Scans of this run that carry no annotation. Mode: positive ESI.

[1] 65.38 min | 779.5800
strong (>30%): 655.6189 654.6141 184.0732
medium (5-30%): 720.5186 440.3731 388.2928 387.2893 185.0769 165.0904 146.9817

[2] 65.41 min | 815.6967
strong (>30%): 184.1069
medium (5-30%): 797.8428

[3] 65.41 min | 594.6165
strong (>30%): 295.3584 267.3161 239.2758
medium (5-30%): 577.6912 576.7491 468.3539 454.3222 328.3907
weak (<5%): 296.1898 268.0088

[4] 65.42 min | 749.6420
strong (>30%): 567.4404 423.2892 315.1588 297.1484 255.1377 241.0856 199.0750 184.0731 179.0701 161.0595

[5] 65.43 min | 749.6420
strong (>30%): 693.6796 623.5963
medium (5-30%): 567.5560 497.4576 479.4586 423.3572

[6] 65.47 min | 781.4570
strong (>30%): 407.3999 389.4312
medium (5-30%): 764.5670 763.8904 340.0076

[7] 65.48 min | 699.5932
strong (>30%): 681.7585 429.3995 357.3714
medium (5-30%): 375.3360
weak (<5%): 680.7722 269.3105

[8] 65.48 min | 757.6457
strong (>30%): 739.8043 699.7767
medium (5-30%): 740.7794 738.8434 721.8799 698.6465 697.7070 672.7369 640.7083 616.7566

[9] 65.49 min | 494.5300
strong (>30%): 476.5829

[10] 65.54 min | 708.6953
strong (>30%): 691.7041 690.7814 650.7631 632.8448 582.4569 581.4888 580.5102
medium (5-30%): 689.7728 583.4933 359.3883

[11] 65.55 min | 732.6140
strong (>30%): 184.0732 120.9954
medium (5-30%): 193.0161 102.9849

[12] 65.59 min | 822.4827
strong (>30%): 804.8761 660.8977 642.8759 184.1041
medium (5-30%): 805.7684 763.7947 696.9070 681.7173 644.7986 462.6677

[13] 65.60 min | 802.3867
strong (>30%): 784.8361 783.8806 661.7421 184.0633
medium (5-30%): 743.7593 742.8834 184.9928
weak (<5%): 786.0126 744.9786 741.9587

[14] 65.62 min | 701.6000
strong (>30%): 683.7011 682.7328 431.3695 430.3649 429.3502 359.2929 358.3018 357.3103
medium (5-30%): 377.3152 376.2956

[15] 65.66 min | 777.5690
strong (>30%): 759.7814 184.0404
medium (5-30%): 758.8667 749.7836 721.7872 592.6311 507.5750 393.3409 392.3608 184.9151

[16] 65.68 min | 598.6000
strong (>30%): 598.6067 341.3609 284.2668 283.2635
medium (5-30%): 342.3640 340.3578 285.2696
weak (<5%): 359.3713 201.1273

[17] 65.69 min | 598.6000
strong (>30%): 341.5150 340.5603 284.4232 283.4508
weak (<5%): 312.4924 201.2588

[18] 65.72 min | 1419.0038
strong (>30%): 1401.4244 1400.5228 1383.1725 1359.4171 1115.0378 843.5059
medium (5-30%): 1402.4304 1357.6453 1167.9969 895.0083

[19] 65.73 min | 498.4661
strong (>30%): 498.4661
weak (<5%): 479.5378 269.3034 268.3000

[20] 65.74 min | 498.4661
strong (>30%): 480.6667

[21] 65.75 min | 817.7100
strong (>30%): 799.8131 184.0151
medium (5-30%): 676.7181 184.9896
weak (<5%): 186.0249

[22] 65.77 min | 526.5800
strong (>30%): 507.8878
medium (5-30%): 508.8266

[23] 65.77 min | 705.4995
strong (>30%): 705.4993 579.3588 453.2187
medium (5-30%): 327.0779 184.0731

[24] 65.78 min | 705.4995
strong (>30%): 579.4636
medium (5-30%): 453.3028

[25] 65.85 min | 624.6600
strong (>30%): 606.7848 605.7910 324.3897 268.3119 267.2933
medium (5-30%): 588.8443 340.4131 325.3868 301.3276 296.3655

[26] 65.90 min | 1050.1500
strong (>30%): 526.5835 525.5799 524.5766

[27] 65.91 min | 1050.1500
strong (>30%): 526.6135 525.7017 524.8237

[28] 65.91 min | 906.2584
strong (>30%): 429.0888 359.0286 355.0700 341.0179 299.0618 285.0097 239.0948 225.0429 221.0842 149.0449

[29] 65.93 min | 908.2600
strong (>30%): 361.0258 359.0282 355.0694 341.0174 299.0615 285.0094 239.0946 225.0426 221.0839 149.0447

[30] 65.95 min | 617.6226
strong (>30%): 599.6793
medium (5-30%): 561.6171 449.4790 407.4218 393.3984 379.4036 365.3677 351.3541 323.3112 309.3070

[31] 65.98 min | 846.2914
strong (>30%): 225.0427 221.0841 184.0732
medium (5-30%): 299.0615 295.1028 281.0511 239.0946 185.0769 167.0552 149.0447

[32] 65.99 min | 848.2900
strong (>30%): 299.0617 239.0946 225.0428 221.0841 184.0732 149.0448
medium (5-30%): 295.1027 281.0508 222.0847 167.0553

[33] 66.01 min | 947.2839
strong (>30%): 929.9839 929.0112 889.0701
medium (5-30%): 913.1050 912.0311 910.9565 897.9572 887.9226 886.9612 820.8156

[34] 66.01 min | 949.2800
strong (>30%): 184.0731
medium (5-30%): 814.7327 557.7492 543.2714 185.0764 95.0849
weak (<5%): 652.6059 264.1037 180.2050 174.9373

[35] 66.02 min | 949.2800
strong (>30%): 931.9629 930.9167 913.8943
medium (5-30%): 933.0123 912.8523 890.9333 889.8527 889.0042 864.8552 863.8085

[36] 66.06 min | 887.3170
strong (>30%): 869.9740 868.9607 827.8523
medium (5-30%): 870.9138 851.9083 842.9242 829.9657 828.9542 826.8235 631.7042

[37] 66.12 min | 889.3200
strong (>30%): 871.8998 870.9827 830.8542 829.7684
medium (5-30%): 872.5247 854.0413 852.9908 831.8884 828.7875 618.7589

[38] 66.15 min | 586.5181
strong (>30%): 569.5693 568.7959 550.6636 443.3615
medium (5-30%): 567.8552

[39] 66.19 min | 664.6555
strong (>30%): 646.7371 608.4629
medium (5-30%): 647.7134 629.6413 609.1967 607.4625 552.4213

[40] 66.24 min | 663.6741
strong (>30%): 551.3278 495.2649
medium (5-30%): 607.3906 439.2028

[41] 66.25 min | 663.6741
strong (>30%): 607.4700
medium (5-30%): 645.7821 551.4013

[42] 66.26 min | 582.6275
strong (>30%): 565.5816 564.6591 563.8520
medium (5-30%): 547.6378 527.4980 526.6217 356.4400 316.3813 315.2685 283.2784

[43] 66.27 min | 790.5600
strong (>30%): 605.6257
medium (5-30%): 772.8778 771.8875 649.6213 184.0209
weak (<5%): 185.0689

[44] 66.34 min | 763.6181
strong (>30%): 763.6225
medium (5-30%): 184.0733
weak (<5%): 567.4409 475.3205 186.0777 185.0770

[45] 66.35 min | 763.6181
strong (>30%): 745.7852 707.7190 623.6254 184.0472
medium (5-30%): 746.7643 744.8348 637.6639 578.6389 493.4054 475.3987

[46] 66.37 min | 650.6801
strong (>30%): 632.8271
medium (5-30%): 633.7914 631.9934 614.6886 604.7667 566.7287 382.4287 366.4511 324.3902
weak (<5%): 338.4062

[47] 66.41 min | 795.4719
strong (>30%): 777.8335 421.4444 403.4373
medium (5-30%): 778.5487 776.9537 739.6864 654.7240 615.7520 614.6989 340.0315

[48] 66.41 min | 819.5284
strong (>30%): 184.0730
medium (5-30%): 186.0772 185.0766

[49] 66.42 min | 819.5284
strong (>30%): 463.5372 445.4935
medium (5-30%): 802.6317 801.8639 800.8903 634.7724 562.6072 321.9929 185.0563 184.0187

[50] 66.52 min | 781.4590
strong (>30%): 407.4762 389.4493
medium (5-30%): 764.5898 763.8929 762.8030 725.7323 721.5867 655.6271 406.6663 340.0280

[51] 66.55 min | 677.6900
strong (>30%): 659.8511 425.3300
medium (5-30%): 660.7794 658.8875 641.8557 621.7927 619.7769 617.5157 546.6971 426.3152

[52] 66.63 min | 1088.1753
strong (>30%): 564.6068 550.5917 538.5908 524.5767 461.3134
medium (5-30%): 487.3659 459.3322 340.3574 184.0734 95.0858

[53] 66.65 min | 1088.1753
strong (>30%): 1070.1058 564.7963 550.6804 538.7538 524.6543 461.4117
medium (5-30%): 1071.1725 1029.9406 624.6047 465.4799

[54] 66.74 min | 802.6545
strong (>30%): 784.9373 661.7327 184.0830
medium (5-30%): 785.7900 784.1528 771.0950 760.9668 759.8359 744.8357 742.8773

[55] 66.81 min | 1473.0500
strong (>30%): 1455.4327 898.6365 897.6414 879.6575 872.5785 871.6671
medium (5-30%): 1412.9645 880.6063 873.6851 853.5273

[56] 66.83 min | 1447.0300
strong (>30%): 1429.7598 1428.8831 1414.9733 1389.2993 1386.9547 991.6656 873.7509 872.6029 848.6757 821.0282

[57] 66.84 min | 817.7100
strong (>30%): 799.8995 184.0750
medium (5-30%): 799.2556 761.7181 759.8796 757.8192 676.8400 185.0650
weak (<5%): 800.7646 186.0535

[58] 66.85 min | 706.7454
strong (>30%): 184.0732
medium (5-30%): 580.3627 579.3588 454.2220 453.2185 328.0814 327.0779
weak (<5%): 706.7495 124.9998

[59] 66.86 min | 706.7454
strong (>30%): 706.7452 688.8207 580.4808
medium (5-30%): 689.7736 687.9393 581.4568 579.4575 454.3547 453.2436 184.0368

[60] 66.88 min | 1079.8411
strong (>30%): 1062.1776 1061.1724 1048.0284 779.6864 554.9080 526.7866
medium (5-30%): 667.5334 553.8198 527.7919 525.6656

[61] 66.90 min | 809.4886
strong (>30%): 435.4626 417.4696
medium (5-30%): 792.3691 750.7634 340.0340
weak (<5%): 791.1879 753.6888

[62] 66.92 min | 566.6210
strong (>30%): 549.6943
medium (5-30%): 548.8500 547.8168 310.3780 298.3377 282.3485 267.2790

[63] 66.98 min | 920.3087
strong (>30%): 225.0427 221.0840 184.0731
medium (5-30%): 355.0698 299.0615 295.1027 281.0510 239.0945 167.0553 149.0448

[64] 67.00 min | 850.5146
strong (>30%): 832.9126 832.0121 794.7996 791.8466 790.7156 184.0471
medium (5-30%): 833.7920 793.7950 709.7649 576.7581

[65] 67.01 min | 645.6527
strong (>30%): 627.7629
medium (5-30%): 609.7343 561.6527 505.6078 491.5891 477.5670 435.5277 421.5162 407.4544 393.4544

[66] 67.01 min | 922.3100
strong (>30%): 225.0426 221.0839 184.0730 149.0447
medium (5-30%): 299.0613 281.0507 239.0943 226.0427 222.0846 167.0551

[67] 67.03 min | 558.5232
strong (>30%): 541.5042 415.3969 321.3299

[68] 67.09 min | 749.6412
strong (>30%): 693.6790 623.5774
medium (5-30%): 731.5992 693.0668 567.5252 497.4499 479.4099 423.3252
weak (<5%): 732.8083

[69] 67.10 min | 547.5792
strong (>30%): 530.6534 529.6144
medium (5-30%): 474.4910 463.5602 435.5172 421.5163 351.3856 323.3962 193.1455 151.1156

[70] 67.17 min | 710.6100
strong (>30%): 637.6063
medium (5-30%): 693.6547 692.8213 691.7612 654.6584 653.7021 652.7789 636.9431 511.4268 386.4026

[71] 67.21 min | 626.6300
strong (>30%): 626.6346
medium (5-30%): 341.3607 340.3574 312.2977 311.2946
weak (<5%): 342.3638 313.3008

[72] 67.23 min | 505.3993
strong (>30%): 487.5323
medium (5-30%): 488.4008 486.6866 473.4723 449.4822 421.5023 283.1731 281.1954 253.0932 235.2281

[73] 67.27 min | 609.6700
strong (>30%): 591.7606 355.1035
medium (5-30%): 592.6691 590.7872 577.1760 563.7169 553.6093 371.0929 281.1139
weak (<5%): 221.1669

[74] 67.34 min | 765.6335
strong (>30%): 681.6727 663.6960
medium (5-30%): 747.7625 709.7015 639.6174 555.5353 495.4450 411.3574

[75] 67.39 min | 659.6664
strong (>30%): 641.7760
medium (5-30%): 623.8762 613.7262 603.7280 491.5385 449.4955 407.4403 393.4593 379.4040 351.3609

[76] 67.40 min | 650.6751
strong (>30%): 632.6700 340.3570 337.3094
medium (5-30%): 368.3880 354.3724 326.3412 323.3305 312.3256 308.3309 295.2993

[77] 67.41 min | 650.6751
strong (>30%): 632.7878 340.3904
medium (5-30%): 633.7765 368.4126 354.4072 337.3078 326.3527 323.3306 295.3000

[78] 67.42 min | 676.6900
strong (>30%): 659.7560 658.7997
medium (5-30%): 657.8650 644.7688 641.7477 640.8358 618.7366 616.7102 340.3739 338.3572

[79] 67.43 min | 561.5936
strong (>30%): 543.6284
medium (5-30%): 505.5941 477.4990 463.5037 435.4974 421.4647 407.4716 393.4348 379.4361 339.3928

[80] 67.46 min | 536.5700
strong (>30%): 519.1646 503.1902
medium (5-30%): 281.0505

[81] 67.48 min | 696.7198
strong (>30%): 678.8019 440.4968
medium (5-30%): 679.5814 677.8448 565.7034 564.7131 454.5073 408.4856 394.4604 352.4165

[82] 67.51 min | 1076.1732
strong (>30%): 553.6098 552.6064 525.5786 524.5750
medium (5-30%): 539.5930 538.5903 296.3305

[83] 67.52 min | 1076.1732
strong (>30%): 552.6692 524.6934
medium (5-30%): 538.6982
weak (<5%): 553.4398

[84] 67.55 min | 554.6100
strong (>30%): 554.6139
medium (5-30%): 535.6003 297.3345 296.3311
weak (<5%): 536.6041 301.3292 300.3258 298.3378

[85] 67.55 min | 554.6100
strong (>30%): 535.8723
medium (5-30%): 536.7933

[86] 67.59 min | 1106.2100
strong (>30%): 554.6133 553.6099 552.6068

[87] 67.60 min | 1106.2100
strong (>30%): 554.6461 553.6943 552.7512

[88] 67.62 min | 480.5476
strong (>30%): 480.5497
weak (<5%): 462.5038

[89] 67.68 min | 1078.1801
strong (>30%): 554.6137 553.6105 552.6072 526.5829 525.5796 524.5759
medium (5-30%): 297.3344 296.3310 269.3031 268.2998

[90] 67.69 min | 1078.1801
strong (>30%): 554.7097 553.7450 552.7721 526.7046 525.7198 524.7570

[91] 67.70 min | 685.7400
strong (>30%): 554.6136 553.6104
medium (5-30%): 552.6078 133.1415 132.1381

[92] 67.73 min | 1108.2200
strong (>30%): 555.6172 554.6138 553.6105
medium (5-30%): 556.6193 552.6071
weak (<5%): 297.3349

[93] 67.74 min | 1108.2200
strong (>30%): 555.6696 554.7075 553.7770
medium (5-30%): 556.6831 552.7791

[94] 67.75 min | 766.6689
strong (>30%): 750.7493 749.8309 711.6902 709.8013 626.6394
medium (5-30%): 748.9897 683.7111 665.6689 497.5478 496.5063

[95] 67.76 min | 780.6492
strong (>30%): 184.0728
medium (5-30%): 724.5859 668.5281 656.6227 597.4847 556.4455 389.3033 285.1483 146.9816
weak (<5%): 575.5061

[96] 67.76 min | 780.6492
strong (>30%): 762.8010 557.5495 529.4690 431.3019
medium (5-30%): 763.6959 745.6876 724.7134 721.6699 678.7551 392.4210

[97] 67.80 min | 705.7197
strong (>30%): 687.8333 579.4685
medium (5-30%): 688.7645 686.9017 580.4705 574.6970 453.2821 435.3186
weak (<5%): 649.7615 184.0293

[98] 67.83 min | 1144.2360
strong (>30%): 1127.1338 760.8624 593.6720 592.7086 552.7829
medium (5-30%): 1113.0082 1085.1863 759.9215 605.7229 553.7452

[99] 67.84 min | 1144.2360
strong (>30%): 1126.1600 759.9038 592.7189 552.7446
medium (5-30%): 1127.2102 1112.1506 1084.1743 1070.2435 893.0604 891.7815

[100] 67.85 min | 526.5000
strong (>30%): 526.4974
medium (5-30%): 507.5687 297.3344 296.3310 269.3029 268.2998
weak (<5%): 508.5719 301.3288 298.3386 272.2948

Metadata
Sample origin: Homo sapiens
Mass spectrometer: LTQ Orbitrap Velos
Preparation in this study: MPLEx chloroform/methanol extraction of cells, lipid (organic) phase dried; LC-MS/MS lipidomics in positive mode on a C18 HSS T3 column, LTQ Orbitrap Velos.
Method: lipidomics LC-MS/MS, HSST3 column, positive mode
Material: primary lung fibroblasts
Treatment: mock infection (control)
Time: 36 h
Title: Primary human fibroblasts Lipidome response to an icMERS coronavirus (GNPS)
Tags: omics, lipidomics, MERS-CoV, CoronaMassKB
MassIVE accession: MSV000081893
